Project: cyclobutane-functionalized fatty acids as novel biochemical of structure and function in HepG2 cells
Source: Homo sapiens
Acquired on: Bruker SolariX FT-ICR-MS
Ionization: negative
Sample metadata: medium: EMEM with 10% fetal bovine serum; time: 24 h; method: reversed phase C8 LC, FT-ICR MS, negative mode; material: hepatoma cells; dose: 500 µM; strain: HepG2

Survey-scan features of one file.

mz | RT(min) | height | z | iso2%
845.513 | 49.88 | 1.0e5 | - | -
804.544 | 49.89 | 9.9e4 | - | -
981.097 | 49.94 | 1.2e5 | - | -
650.553 | 49.98 | 7.8e4 | - | -
1453.943 | 50.03 | 1.3e5 | - | -
982.100 | 50.03 | 8.8e4 | - | -
832.585 | 50.09 | 1.3e5 | - | -
845.513 | 50.13 | 8.7e4 | - | -
793.513 | 50.13 | 7.2e4 | - | -
749.564 | 50.16 | 1.1e5 | - | -
857.651 | 50.18 | 1.3e5 | - | -
459.196 | 50.22 | 1.1e5 | - | -
1454.945 | 50.27 | 1.4e5 | - | -
792.519 | 50.27 | 1.2e5 | - | -
845.514 | 50.30 | 1.0e5 | - | -
669.058 | 50.34 | 8.4e4 | - | -
748.552 | 50.34 | 7.1e4 | - | -
223.036 | 50.36 | 5.3e4 | - | -
258.858 | 50.39 | 5.0e4 | - | -
857.652 | 50.46 | 1.4e5 | - | -
830.558 | 50.46 | 8.7e4 | - | -
845.513 | 50.50 | 1.1e5 | - | -
223.036 | 50.56 | 5.3e4 | - | -
833.589 | 50.61 | 8.3e4 | - | -
818.570 | 51.06 | 7.3e4 | - | -
669.056 | 51.10 | 8.4e4 | - | -
964.521 | 51.13 | 1.2e5 | - | -
802.520 | 51.18 | 1.4e5 | - | -
258.858 | 51.19 | 1.4e5 | - | -
802.559 | 51.21 | 1.4e5 | - | -
805.560 | 51.21 | 1.4e5 | - | -
981.477 | 51.22 | 1.2e5 | - | -
875.558 | 51.22 | 8.6e4 | - | -
790.540 | 51.22 | 8.2e4 | - | -
267.531 | 51.24 | 1.1e5 | - | -
776.554 | 51.24 | 9.9e4 | - | -
856.577 | 51.27 | 8.4e4 | - | -
803.563 | 51.28 | 8.2e4 | - | -
828.575 | 51.31 | 1.3e5 | - | -
259.193 | 51.31 | 6.9e4 | - | -
1006.489 | 51.33 | 1.1e5 | - | -
831.638 | 51.34 | 1.1e5 | - | -
776.497 | 51.36 | 1.1e5 | - | -
856.574 | 51.39 | 1.1e5 | - | -
276.538 | 51.39 | 6.9e4 | - | -
897.541 | 51.40 | 1.3e5 | - | -
982.097 | 51.40 | 1.1e5 | - | -
964.521 | 51.40 | 1.1e5 | - | -
980.475 | 51.42 | 1.4e5 | - | -
752.518 | 51.42 | 1.1e5 | - | -
860.503 | 51.43 | 1.2e5 | - | -
828.575 | 51.45 | 1.4e5 | - | -
276.203 | 51.45 | 1.1e5 | - | -
777.547 | 51.45 | 7.9e4 | - | -
806.592 | 51.48 | 8.9e4 | - | -
790.542 | 51.49 | 1.2e5 | - | -
275.047 | 51.49 | 7.5e4 | - | -
825.065 | 51.51 | 8.3e4 | - | -
223.036 | 51.51 | 7.2e4 | - | -
828.083 | 51.53 | 1.1e5 | - | -
764.526 | 51.53 | 8.8e4 | - | -
268.875 | 51.53 | 6.6e4 | - | -
777.510 | 51.55 | 8.8e4 | - | -
650.380 | 51.56 | 9.2e4 | - | -
669.058 | 51.56 | 9.1e4 | - | -
669.085 | 51.58 | 1.1e5 | - | -
776.507 | 51.61 | 1.2e5 | - | -
818.535 | 51.64 | 8.8e4 | - | -
856.574 | 51.70 | 8.0e4 | - | -
794.526 | 51.83 | 9.4e4 | - | -
272.006 | 51.91 | 1.1e5 | - | -
828.082 | 52.01 | 8.8e4 | - | -
669.058 | 52.22 | 1.0e5 | - | -
650.623 | 52.45 | 8.6e4 | - | -
669.085 | 52.46 | 9.5e4 | - | -
223.036 | 52.58 | 6.0e4 | - | -
513.056 | 52.67 | 8.3e4 | - | -
669.056 | 52.80 | 9.1e4 | - | -
650.239 | 53.13 | 7.1e4 | - | -
223.036 | 53.24 | 5.9e4 | - | -
669.086 | 53.45 | 8.7e4 | - | -
981.097 | 53.48 | 1.1e5 | - | -
223.036 | 53.57 | 6.2e4 | - | -
828.084 | 53.64 | 8.2e4 | - | -
981.098 | 54.04 | 1.3e5 | - | -
669.056 | 54.34 | 8.4e4 | - | -
649.584 | 54.58 | 7.2e4 | - | -
650.285 | 55.09 | 8.1e4 | - | -
669.058 | 55.45 | 8.5e4 | - | -
650.360 | 55.51 | 5.9e4 | - | -
223.036 | 55.76 | 6.8e4 | - | -
981.098 | 55.92 | 1.3e5 | - | -
828.085 | 56.24 | 8.5e4 | - | -
275.047 | 56.46 | 5.8e4 | - | -
981.098 | 56.54 | 1.2e5 | - | -
223.036 | 56.69 | 5.8e4 | - | -
981.098 | 56.78 | 1.2e5 | - | -
650.086 | 56.84 | 6.6e4 | - | -
649.924 | 57.21 | 6.4e4 | - | -
828.085 | 57.66 | 7.6e4 | - | -
223.036 | 58.03 | 6.4e4 | - | -
669.057 | 58.21 | 9.6e4 | - | -
223.036 | 58.51 | 5.4e4 | - | -
981.098 | 58.58 | 1.3e5 | - | -
223.036 | 59.11 | 6.6e4 | - | -
223.036 | 59.33 | 5.2e4 | - | -
